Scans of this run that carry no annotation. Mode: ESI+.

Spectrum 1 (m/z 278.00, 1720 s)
<pre>
276.10 <748>
277.96 <9999>
278.16 <1016>
</pre>

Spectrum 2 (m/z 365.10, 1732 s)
<pre>
364.11 <8876>
365.17 <9999>
365.38 <3569>
</pre>

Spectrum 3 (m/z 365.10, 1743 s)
<pre>
363.22 <9999>
365.20 <348>
</pre>

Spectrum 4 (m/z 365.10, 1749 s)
<pre>
363.19 <9999>
365.21 <5361>
</pre>

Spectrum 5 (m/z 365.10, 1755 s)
<pre>
363.14 <3254>
365.21 <9999>
</pre>

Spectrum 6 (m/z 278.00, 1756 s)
<pre>
275.95 <304>
277.98 <9999>
278.27 <388>
</pre>

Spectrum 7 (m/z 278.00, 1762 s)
<pre>
275.95 <858>
276.17 <557>
277.98 <9999>
278.23 <1568>
</pre>

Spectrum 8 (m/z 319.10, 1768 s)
<pre>
317.15 <7407>
318.93 <9999>
319.23 <1445>
</pre>

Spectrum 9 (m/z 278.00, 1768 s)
<pre>
275.94 <486>
276.17 <1244>
277.98 <9999>
278.18 <1014>
</pre>

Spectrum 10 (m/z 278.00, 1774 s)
<pre>
275.94 <615>
276.19 <484>
277.95 <9999>
278.16 <1512>
</pre>

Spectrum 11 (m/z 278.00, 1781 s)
<pre>
276.11 <617>
277.93 <9999>
278.19 <4235>
278.28 <685>
</pre>

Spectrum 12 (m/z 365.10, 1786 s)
<pre>
363.04 <2278>
363.30 <4968>
365.05 <9999>
</pre>

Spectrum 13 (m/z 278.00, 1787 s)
<pre>
276.01 <1685>
276.49 <1318>
278.14 <9999>
278.29 <529>
</pre>

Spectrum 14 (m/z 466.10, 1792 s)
<pre>
464.31 <4821>
466.33 <9999>
</pre>

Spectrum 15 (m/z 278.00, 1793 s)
<pre>
276.01 <1781>
276.23 <872>
276.50 <1365>
278.10 <9999>
278.34 <741>
</pre>

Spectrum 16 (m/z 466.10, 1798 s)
<pre>
464.99 <9999>
465.29 <1355>
466.33 <7104>
</pre>

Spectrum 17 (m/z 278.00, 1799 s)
<pre>
276.23 <3953>
278.02 <9999>
278.30 <2209>
</pre>

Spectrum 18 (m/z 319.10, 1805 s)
<pre>
317.20 <3791>
319.11 <9999>
</pre>

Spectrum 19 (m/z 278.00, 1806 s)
<pre>
276.22 <3533>
278.00 <9999>
278.17 <3381>
</pre>

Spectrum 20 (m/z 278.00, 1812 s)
<pre>
275.86 <2479>
276.12 <3079>
277.95 <4986>
278.17 <9999>
</pre>

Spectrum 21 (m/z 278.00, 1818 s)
<pre>
275.86 <1660>
276.08 <2129>
278.17 <9999>
</pre>

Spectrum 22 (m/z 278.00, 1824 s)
<pre>
276.10 <1444>
276.28 <381>
278.14 <9999>
</pre>

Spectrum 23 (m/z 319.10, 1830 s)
<pre>
316.96 <370>
317.20 <9999>
319.07 <7485>
319.38 <2966>
</pre>

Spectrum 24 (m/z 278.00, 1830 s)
<pre>
276.06 <1889>
276.28 <659>
278.04 <9999>
</pre>

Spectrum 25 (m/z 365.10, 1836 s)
<pre>
363.17 <8837>
363.33 <1629>
365.08 <9999>
365.49 <1767>
</pre>

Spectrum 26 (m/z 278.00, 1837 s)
<pre>
276.08 <9055>
278.17 <9999>
278.25 <1897>
</pre>

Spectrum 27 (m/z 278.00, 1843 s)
<pre>
276.09 <2872>
276.36 <253>
278.18 <9999>
</pre>

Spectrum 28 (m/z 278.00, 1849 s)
<pre>
276.15 <2498>
278.14 <9999>
278.36 <212>
</pre>

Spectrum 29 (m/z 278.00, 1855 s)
<pre>
276.15 <3911>
278.13 <9999>
</pre>

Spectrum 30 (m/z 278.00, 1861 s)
<pre>
276.16 <2014>
278.15 <9999>
</pre>

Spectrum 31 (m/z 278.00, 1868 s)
<pre>
276.14 <3339>
277.95 <4811>
278.24 <9999>
</pre>

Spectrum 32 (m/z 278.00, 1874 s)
<pre>
276.17 <1627>
277.96 <3290>
278.28 <9999>
</pre>

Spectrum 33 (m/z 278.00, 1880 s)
<pre>
276.23 <739>
278.19 <9999>
</pre>

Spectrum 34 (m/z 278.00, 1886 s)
<pre>
276.06 <1588>
277.93 <1905>
278.19 <9999>
</pre>

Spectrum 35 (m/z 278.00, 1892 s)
<pre>
276.09 <9999>
276.27 <2417>
277.93 <3682>
278.14 <6438>
278.36 <1439>
</pre>

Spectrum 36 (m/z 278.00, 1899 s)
<pre>
276.17 <9921>
278.08 <9999>
</pre>

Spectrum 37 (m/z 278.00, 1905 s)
<pre>
276.19 <5784>
278.15 <9999>
</pre>

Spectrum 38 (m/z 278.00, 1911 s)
<pre>
276.14 <2719>
276.28 <1063>
277.89 <2814>
278.17 <9999>
</pre>

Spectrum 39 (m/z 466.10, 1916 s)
<pre>
464.28 <2184>
465.80 <2522>
466.26 <9999>
</pre>

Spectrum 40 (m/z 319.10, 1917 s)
<pre>
319.09 <9999>
319.21 <2258>
</pre>

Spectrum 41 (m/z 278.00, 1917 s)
<pre>
276.11 <850>
278.03 <9999>
278.19 <1864>
</pre>

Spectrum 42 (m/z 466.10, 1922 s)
<pre>
464.67 <238>
465.40 <5136>
466.24 <9999>
</pre>

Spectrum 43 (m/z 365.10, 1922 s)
<pre>
364.28 <3518>
364.85 <1242>
365.02 <643>
365.27 <9999>
</pre>

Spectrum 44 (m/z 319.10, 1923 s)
<pre>
317.08 <1390>
319.20 <9999>
</pre>

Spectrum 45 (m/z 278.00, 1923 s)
<pre>
276.19 <1097>
278.04 <9999>
</pre>

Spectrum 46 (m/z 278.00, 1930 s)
<pre>
276.16 <4341>
278.12 <9999>
278.38 <546>
</pre>

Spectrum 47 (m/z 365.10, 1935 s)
<pre>
361.05 <1222>
363.26 <5507>
365.19 <9999>
</pre>

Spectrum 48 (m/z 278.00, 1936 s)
<pre>
276.15 <6433>
278.17 <9999>
278.38 <285>
</pre>

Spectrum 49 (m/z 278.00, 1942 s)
<pre>
275.68 <4800>
276.16 <9344>
277.94 <9999>
278.21 <8165>
</pre>

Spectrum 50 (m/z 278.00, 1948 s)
<pre>
275.68 <2708>
276.16 <4598>
277.99 <9999>
278.22 <3391>
</pre>

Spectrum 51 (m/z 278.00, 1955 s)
<pre>
276.08 <7170>
276.21 <1016>
278.12 <9999>
</pre>

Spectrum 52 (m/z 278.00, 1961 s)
<pre>
276.05 <6612>
276.28 <555>
278.14 <9999>
</pre>

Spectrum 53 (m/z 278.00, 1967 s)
<pre>
275.97 <3455>
277.87 <4068>
278.17 <9999>
</pre>

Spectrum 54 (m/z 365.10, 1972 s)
<pre>
363.14 <4475>
365.17 <9999>
365.48 <1321>
</pre>

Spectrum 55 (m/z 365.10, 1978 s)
<pre>
363.18 <4748>
365.15 <9999>
365.47 <4975>
</pre>

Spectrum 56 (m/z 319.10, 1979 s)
<pre>
316.52 <2585>
317.22 <473>
319.09 <9999>
</pre>

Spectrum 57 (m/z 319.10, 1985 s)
<pre>
317.00 <2151>
317.26 <192>
319.10 <9999>
</pre>

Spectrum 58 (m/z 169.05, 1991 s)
<pre>
81.62 <472>
109.37 <9999>
109.72 <2009>
110.38 <812>
111.28 <839>
123.25 <2196>
123.66 <643>
141.14 <973>
149.98 <572>
151.09 <2020>
</pre>

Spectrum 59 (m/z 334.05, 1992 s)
<pre>
111.45 <4637>
149.17 <6766>
169.10 <9999>
243.14 <5260>
260.20 <5210>
316.23 <3991>
317.15 <8783>
331.29 <6336>
332.32 <5057>
334.20 <7905>
</pre>

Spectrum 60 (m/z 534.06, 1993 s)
<pre>
181.11 <6645>
212.92 <3484>
245.10 <3593>
267.12 <5385>
327.12 <4323>
343.13 <7455>
403.18 <6332>
445.20 <7367>
459.20 <9999>
501.18 <4357>
</pre>

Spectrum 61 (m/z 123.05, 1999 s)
<pre>
95.91 <4>
123.30 <9999>
</pre>

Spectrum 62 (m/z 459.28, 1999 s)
<pre>
197.00 <3205>
237.11 <3098>
255.08 <4563>
269.07 <2347>
311.19 <5561>
327.14 <2358>
329.08 <2619>
385.14 <6518>
441.24 <9999>
441.61 <2301>
</pre>

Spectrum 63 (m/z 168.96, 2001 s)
<pre>
109.35 <9999>
109.73 <1498>
110.29 <443>
111.38 <478>
123.31 <1671>
127.20 <485>
141.19 <1636>
141.58 <334>
151.10 <3078>
151.47 <507>
</pre>

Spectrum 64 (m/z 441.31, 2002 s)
<pre>
151.19 <3584>
161.07 <3796>
203.07 <1861>
267.19 <3740>
309.20 <2710>
335.44 <2176>
359.20 <4948>
381.20 <4863>
395.17 <5732>
423.24 <9999>
</pre>

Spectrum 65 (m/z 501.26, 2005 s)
<pre>
255.02 <6347>
281.14 <6010>
283.04 <5961>
295.07 <4553>
341.11 <9999>
373.20 <4829>
413.20 <5009>
466.17 <5058>
482.28 <6225>
483.25 <9169>
</pre>

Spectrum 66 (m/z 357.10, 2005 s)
<pre>
113.43 <5278>
137.20 <5405>
209.07 <8305>
275.07 <5742>
283.15 <7489>
297.15 <5410>
321.10 <4411>
332.29 <7699>
338.10 <6547>
357.21 <9999>
</pre>

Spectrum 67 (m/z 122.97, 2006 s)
<pre>
122.32 <455>
123.27 <9999>
</pre>

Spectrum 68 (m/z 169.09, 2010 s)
<pre>
109.32 <9999>
109.71 <2116>
110.41 <1058>
111.47 <439>
123.17 <959>
127.19 <592>
141.17 <1243>
151.15 <1011>
152.13 <642>
169.18 <820>
</pre>

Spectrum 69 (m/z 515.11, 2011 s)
<pre>
251.07 <9999>
269.07 <5205>
281.07 <4602>
307.07 <2727>
313.07 <3322>
397.95 <2348>
425.08 <5131>
456.07 <2759>
480.45 <3593>
497.20 <3833>
</pre>

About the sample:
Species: Heteropterys umbellata
Mass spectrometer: Amazon SL (Bruker Daltonics amaZon series)
Study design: Stems (bark) and leaves of Heteropterys umbellata collected in two Brazilian states were extracted and analysed by LC-MS/MS in MRM mode to quantify isolated compounds. Runs also cover method validation: linearity, recovery and blanks.
Material: leaves
Method: LC-MS/MS MRM positive mode, ion trap
Extract: 80% ethanol
Title: Quantification and validation (MRM) of analysis - compounds isolated from Heteropterys umbellata (Malpighiaceae)
Keywords: Malpighiaceae, Plants, Heteropterys umbellata, Quantification, MRM
MassIVE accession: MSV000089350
